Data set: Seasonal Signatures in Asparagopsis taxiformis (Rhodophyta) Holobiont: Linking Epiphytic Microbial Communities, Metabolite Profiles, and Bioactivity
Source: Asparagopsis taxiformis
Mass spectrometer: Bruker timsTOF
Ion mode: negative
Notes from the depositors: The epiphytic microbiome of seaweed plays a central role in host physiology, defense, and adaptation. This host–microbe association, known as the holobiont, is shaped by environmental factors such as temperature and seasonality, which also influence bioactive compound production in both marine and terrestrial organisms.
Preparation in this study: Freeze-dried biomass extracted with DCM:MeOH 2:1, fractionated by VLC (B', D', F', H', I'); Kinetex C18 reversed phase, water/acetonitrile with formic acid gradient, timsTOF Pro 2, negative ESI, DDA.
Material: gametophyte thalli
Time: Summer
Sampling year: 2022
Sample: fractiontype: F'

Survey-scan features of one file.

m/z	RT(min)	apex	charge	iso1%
246.8986	7.96	1.7e3	-	-
736.5682	7.96	1.6e3	-	-
596.5621	7.98	4.7e3	-	-
590.5684	7.98	4.1e3	-	-
512.7561	7.98	3.3e3	-	-
640.5517	7.98	3.0e3	-	-
514.7555	7.98	2.9e3	-	-
642.5510	7.98	2.6e3	-	-
638.5538	7.98	2.4e3	-	-
598.5600	7.98	1.5e3	-	-
491.3231	8.00	3.3e3	-	-
551.3447	8.00	3.2e3	-	-
284.7422	8.00	2.7e3	-	-
533.1553	8.00	1.2e3	-	-
286.7400	8.02	4.5e3	-	-
688.4985	8.02	4.0e3	-	-
768.4234	8.02	3.8e3	-	-
766.4265	8.02	3.8e3	-	-
572.6027	8.02	3.6e3	-	-
236.7563	8.02	3.6e3	-	-
764.4276	8.02	3.3e3	-	-
556.6074	8.02	3.3e3	-	-
562.6015	8.02	3.3e3	-	-
718.4399	8.02	3.3e3	-	-
242.7502	8.02	3.1e3	-	-
674.4918	8.02	3.1e3	-	-
720.4378	8.02	3.1e3	-	-
578.5968	8.02	2.9e3	-	-
632.5205	8.02	2.9e3	-	-
644.5085	8.02	2.6e3	-	-
414.7648	8.02	2.6e3	-	-
288.7386	8.02	2.4e3	-	-
676.4879	8.02	2.4e3	-	-
416.7632	8.02	2.3e3	-	-
738.5662	8.02	2.0e3	-	-
510.9435	8.04	3.4e3	-	-
512.9412	8.04	2.9e3	-	-
699.5207	8.06	1.2e3	-	-
277.2179	8.08	4.5e3	-	-
616.6108	8.08	2.2e3	-	-
695.5242	8.08	1.4e3	-	-
172.9109	8.08	1.3e3	-	-
393.2654	8.10	3.1e3	-	-
136.8777	8.10	1.7e3	-	-
367.1639	8.10	1.2e3	-	-
419.1521	8.12	1.3e3	-	-
327.2913	8.13	2.8e3	-	-
461.3642	8.15	3.5e3	-	-
365.2190	8.17	1.2e3	-	-
116.9726	8.17	1.1e3	-	-
511.2287	8.21	4.5e3	1	25
497.2134	8.21	2.1e3	-	-
499.2106	8.23	3.1e3	-	-
533.1323	8.23	1.9e3	-	-
465.2897	8.25	4.4e3	-	-
441.2656	8.25	3.5e3	-	-
666.0615	8.25	3.4e3	-	-
297.2438	8.25	2.0e3	-	-
284.7422	8.25	1.9e3	-	-
288.7379	8.25	1.7e3	-	-
311.2598	8.27	3.0e3	-	-
656.6592	8.27	2.8e3	-	-
718.5739	8.27	2.8e3	-	-
662.6542	8.27	2.6e3	-	-
644.6606	8.27	2.1e3	-	-
496.7620	8.27	1.6e3	-	-
738.5659	8.27	1.5e3	-	-
124.9244	8.27	1.4e3	-	-
429.2477	8.29	3.6e3	-	-
579.1190	8.39	4.8e3	-	-
627.1055	8.39	2.9e3	-	-
443.1420	8.39	2.8e3	-	-
166.8982	8.39	2.0e3	-	-
345.2837	8.39	1.7e3	-	-
184.8638	8.41	3.5e3	-	-
134.9733	8.41	2.0e3	-	-
421.2959	8.41	1.7e3	-	-
507.9856	8.46	2.7e3	-	-
508.7262	8.48	3.5e3	-	-
325.0816	8.48	2.1e3	-	-
511.3285	8.50	1.8e3	-	-
411.2595	8.53	1.7e3	-	-
343.2680	8.55	2.6e3	-	-
489.2687	8.55	2.1e3	-	-
403.2884	8.55	1.6e3	-	-
433.3327	8.58	4.7e3	-	-
327.1803	8.58	1.7e3	-	-
651.1264	8.66	3.7e3	-	-
647.1300	8.66	3.4e3	-	-
332.8959	8.66	2.6e3	-	-
551.2455	8.66	2.1e3	-	-
365.2187	8.66	2.0e3	-	-
469.2356	8.66	1.9e3	-	-
521.4210	8.66	1.6e3	-	-
369.2816	8.66	1.3e3	-	-
359.2635	8.69	3.0e3	-	-
488.2575	8.69	1.7e3	-	-
286.7401	8.69	1.0e3	-	-
525.3437	8.71	3.9e3	-	-
225.0080	8.71	1.8e3	-	-
140.9380	8.71	1.3e3	-	-
465.2244	8.73	2.3e3	-	-
414.8212	8.73	1.6e3	-	-
481.3330	8.78	2.5e3	-	-
522.3847	8.78	2.2e3	-	-
341.2703	8.80	3.4e3	-	-
659.0519	8.80	2.0e3	-	-
597.2329	8.80	1.4e3	-	-
305.2489	8.82	2.9e3	-	-
116.9727	8.82	1.9e3	-	-
368.3176	8.82	1.8e3	-	-
534.3812	8.82	1.7e3	-	-
723.4978	8.82	1.1e3	-	-
297.2442	8.85	1.4e3	-	-
316.7398	8.87	1.5e3	-	-
672.2937	8.91	3.8e3	1	27
288.7789	8.91	2.2e3	-	-
658.2780	8.94	3.9e3	-	-
355.2124	8.94	3.6e3	-	-
621.4053	8.94	2.8e3	-	-
439.1717	8.94	2.8e3	-	-
373.2035	8.94	2.6e3	-	-
172.9582	8.97	2.0e3	-	-
525.2116	8.97	1.5e3	-	-
702.3312	8.97	1.3e3	-	-
479.3058	9.02	1.8e3	-	-
516.2883	9.05	2.6e3	-	-
521.2207	9.05	1.7e3	-	-
425.1859	9.05	1.6e3	-	-
523.3566	9.05	1.6e3	-	-
411.1699	9.08	2.2e3	-	-
154.9475	9.08	2.0e3	-	-
640.3036	9.08	1.5e3	-	-
633.5286	9.11	3.3e3	-	-
476.2764	9.11	1.3e3	-	-
405.2229	9.14	4.7e3	-	-
755.6414	9.14	2.8e3	-	-
236.1061	9.14	1.3e3	-	-
349.2366	9.18	3.1e3	-	-
689.5219	9.18	2.1e3	-	-
688.3157	9.18	1.4e3	-	-
468.2266	9.21	4.0e3	-	-
138.9402	9.21	2.9e3	-	-
140.9381	9.21	2.7e3	-	-
569.2260	9.24	2.0e3	-	-
436.3023	9.27	3.6e3	-	-
455.2719	9.30	3.2e3	-	-
238.9127	9.30	2.5e3	-	-
343.1919	9.33	3.3e3	-	-
470.2883	9.33	1.4e3	-	-
439.4158	9.36	1.8e3	-	-
299.0275	9.39	3.2e3	-	-
563.1249	9.43	4.1e3	-	-
447.2372	9.43	3.4e3	-	-
345.2836	9.43	1.6e3	-	-
383.1750	9.43	1.5e3	-	-
317.2488	9.46	2.9e3	-	-
548.2604	9.46	2.8e3	-	-
583.2405	9.46	2.2e3	-	-
555.3903	9.46	1.8e3	-	-
365.2188	9.46	1.2e3	-	-
239.0602	9.49	4.0e3	-	-
411.2577	9.49	2.5e3	-	-
282.2803	9.49	1.7e3	-	-
652.2869	9.52	2.4e3	-	-
495.3166	9.52	1.6e3	-	-
297.2795	9.55	3.7e3	-	-
720.2957	9.55	3.2e3	-	-
715.4572	9.55	2.8e3	-	-
649.2978	9.55	2.7e3	-	-
507.3693	9.55	2.6e3	-	-
471.2728	9.55	1.4e3	-	-
470.9690	9.58	1.6e3	-	-
395.3170	9.61	4.8e3	-	-
328.2863	9.61	2.1e3	-	-
221.1549	9.61	1.8e3	-	-
605.4788	9.61	1.5e3	-	-
243.1801	9.65	3.2e3	-	-
653.4280	9.65	2.9e3	-	-
625.5600	9.68	3.7e3	-	-
669.6224	9.71	4.1e3	1	51
478.3550	9.71	2.8e3	-	-
381.3738	9.71	1.7e3	-	-
172.9582	9.71	1.6e3	-	-
161.1005	9.71	1.2e3	-	-
316.7396	9.71	1.2e3	-	-
563.2486	9.74	1.9e3	-	-
680.3188	9.77	4.1e3	-	-
556.3019	9.77	4.0e3	-	-
305.0038	9.77	2.3e3	-	-
679.2767	9.77	1.9e3	-	-
220.1472	9.77	1.5e3	-	-
391.0215	9.80	3.2e3	-	-
345.0159	9.80	2.3e3	-	-
666.3033	9.80	2.0e3	-	-
282.2811	9.80	1.8e3	-	-
612.2728	9.83	4.2e3	-	-
488.2574	9.83	4.0e3	-	-
332.2968	9.83	3.6e3	-	-
525.3724	9.83	3.5e3	-	-
